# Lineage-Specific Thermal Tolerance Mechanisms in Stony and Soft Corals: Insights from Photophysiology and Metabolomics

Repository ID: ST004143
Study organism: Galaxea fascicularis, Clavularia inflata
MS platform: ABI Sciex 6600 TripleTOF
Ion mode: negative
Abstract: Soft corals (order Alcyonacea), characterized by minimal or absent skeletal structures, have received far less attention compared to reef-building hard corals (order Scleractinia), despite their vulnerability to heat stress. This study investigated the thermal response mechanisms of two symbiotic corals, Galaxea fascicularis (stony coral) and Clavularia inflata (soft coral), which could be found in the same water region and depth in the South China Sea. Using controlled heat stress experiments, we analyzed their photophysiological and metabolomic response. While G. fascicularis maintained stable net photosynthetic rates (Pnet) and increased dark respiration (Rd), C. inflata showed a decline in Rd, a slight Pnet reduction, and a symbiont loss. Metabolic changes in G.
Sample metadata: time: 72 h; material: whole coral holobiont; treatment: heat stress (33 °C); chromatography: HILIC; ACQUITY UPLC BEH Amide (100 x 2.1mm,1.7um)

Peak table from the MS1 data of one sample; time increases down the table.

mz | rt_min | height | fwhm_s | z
746.422 | 6.18 | 2.6e6 | 5 | 2
857.446 | 6.18 | 2.6e6 | 4 | -
1138.896 | 6.18 | 2.5e6 | 5 | -
826.915 | 6.18 | 2.5e6 | 8 | -
912.883 | 6.18 | 2.4e6 | 5 | -
693.441 | 6.18 | 2.3e6 | 6 | 2
478.975 | 6.18 | 2.3e6 | 7 | -
754.438 | 6.18 | 2.3e6 | 5 | 2
710.481 | 6.18 | 2.2e6 | 5 | -
904.867 | 6.18 | 2.2e6 | 6 | -
1104.815 | 6.18 | 2.2e6 | 6 | -
701.456 | 6.18 | 2.2e6 | 5 | -
910.429 | 6.18 | 2.2e6 | 4 | -
1044.912 | 6.18 | 2.1e6 | 5 | -
881.407 | 6.18 | 2.0e6 | 5 | -
73.000 | 6.18 | 2.0e6 | 5 | -
1035.887 | 6.18 | 2.0e6 | 4 | -
840.406 | 6.18 | 1.9e6 | 5 | -
1097.893 | 6.18 | 1.9e6 | 4 | -
689.475 | 6.18 | 1.9e6 | 3 | -
965.866 | 6.18 | 1.8e6 | 6 | -
1016.393 | 6.18 | 1.8e6 | 4 | 2
901.406 | 6.18 | 1.8e6 | 5 | -
848.422 | 6.18 | 1.8e6 | 5 | -
845.467 | 6.18 | 1.8e6 | 5 | -
1092.832 | 6.18 | 1.7e6 | 6 | -
1018.848 | 6.18 | 1.7e6 | 5 | -
799.404 | 6.18 | 1.7e6 | 5 | 2
1150.875 | 6.18 | 1.6e6 | 7 | -
1085.916 | 6.18 | 1.6e6 | 3 | -
599.457 | 6.18 | 1.6e6 | 5 | 2
898.447 | 6.18 | 1.5e6 | 4 | -
770.977 | 6.18 | 1.5e6 | 4 | -
209.004 | 6.18 | 1.5e6 | 7 | -
537.017 | 6.18 | 1.5e6 | 6 | -
970.925 | 6.18 | 1.5e6 | 4 | -
951.430 | 6.18 | 1.4e6 | 7 | 2
1063.814 | 6.18 | 1.4e6 | 6 | -
1006.865 | 6.18 | 1.4e6 | 6 | 2
1121.856 | 6.18 | 1.4e6 | 5 | -
1023.906 | 6.18 | 1.3e6 | 3 | -
930.426 | 6.18 | 1.3e6 | 5 | -
1133.837 | 6.18 | 1.3e6 | 4 | -
1010.830 | 6.18 | 1.2e6 | 7 | -
758.403 | 6.18 | 1.2e6 | 6 | -
1028.373 | 6.18 | 1.2e6 | 5 | -
673.950 | 6.18 | 1.2e6 | 5 | -
958.944 | 6.18 | 1.1e6 | 4 | -
946.370 | 6.18 | 1.0e6 | 5 | -
913.387 | 6.18 | 1.0e6 | 6 | -
954.388 | 6.18 | 9.9e5 | 4 | -
331.000 | 6.18 | 9.7e5 | 8 | -
569.934 | 6.18 | 9.7e5 | 8 | -
872.386 | 6.18 | 9.4e5 | 8 | -
619.453 | 6.18 | 9.4e5 | 5 | -
529.038 | 6.18 | 9.1e5 | 9 | -
1098.400 | 6.18 | 8.5e5 | 4 | -
717.006 | 6.18 | 8.4e5 | 9 | -
534.016 | 6.18 | 8.3e5 | 5 | -
1042.812 | 6.18 | 7.7e5 | 7 | -
70.338 | 6.18 | 7.7e5 | 4 | -
91.223 | 6.18 | 7.2e5 | 3 | -
884.956 | 6.20 | 7.4e6 | 5 | 1
692.939 | 6.20 | 7.3e6 | 5 | 1
627.976 | 6.20 | 7.2e6 | 5 | 1
709.979 | 6.20 | 6.7e6 | 5 | -
806.919 | 6.20 | 6.5e6 | 5 | -
745.920 | 6.20 | 6.5e6 | 5 | -
753.937 | 6.20 | 6.3e6 | 5 | 1
974.889 | 6.20 | 6.2e6 | 5 | 1
966.959 | 6.20 | 6.0e6 | 5 | 1
659.953 | 6.20 | 5.8e6 | 5 | -
688.974 | 6.20 | 5.2e6 | 5 | -
715.039 | 6.20 | 5.1e6 | 5 | 1
373.011 | 6.20 | 5.1e6 | 7 | -
880.906 | 6.20 | 5.1e6 | 5 | 1
172.958 | 6.20 | 4.8e6 | 4 | -
847.921 | 6.20 | 4.5e6 | 5 | -
765.918 | 6.20 | 4.5e6 | 6 | -
962.909 | 6.20 | 4.3e6 | 4 | 2
671.934 | 6.20 | 4.2e6 | 7 | -
1056.892 | 6.20 | 4.1e6 | 5 | 1
851.885 | 6.20 | 3.9e6 | 5 | -
729.977 | 6.20 | 3.8e6 | 5 | -
990.921 | 6.20 | 3.7e6 | 5 | 1
763.463 | 6.20 | 3.5e6 | 3 | 2
775.443 | 6.20 | 3.5e6 | 5 | -
900.905 | 6.20 | 3.4e6 | 5 | -
791.982 | 6.20 | 3.4e6 | 6 | -
998.851 | 6.20 | 3.2e6 | 5 | 1
828.425 | 6.20 | 3.1e6 | 5 | 2
818.900 | 6.20 | 3.1e6 | 6 | -
1039.852 | 6.20 | 3.1e6 | 5 | -
108.007 | 6.20 | 3.1e6 | 8 | -
986.871 | 6.20 | 3.0e6 | 5 | -
876.941 | 6.20 | 3.0e6 | 5 | 2
982.905 | 6.20 | 3.0e6 | 4 | -
823.959 | 6.20 | 3.0e6 | 4 | -
640.459 | 6.20 | 2.9e6 | 5 | 2
1003.910 | 6.20 | 2.9e6 | 5 | -
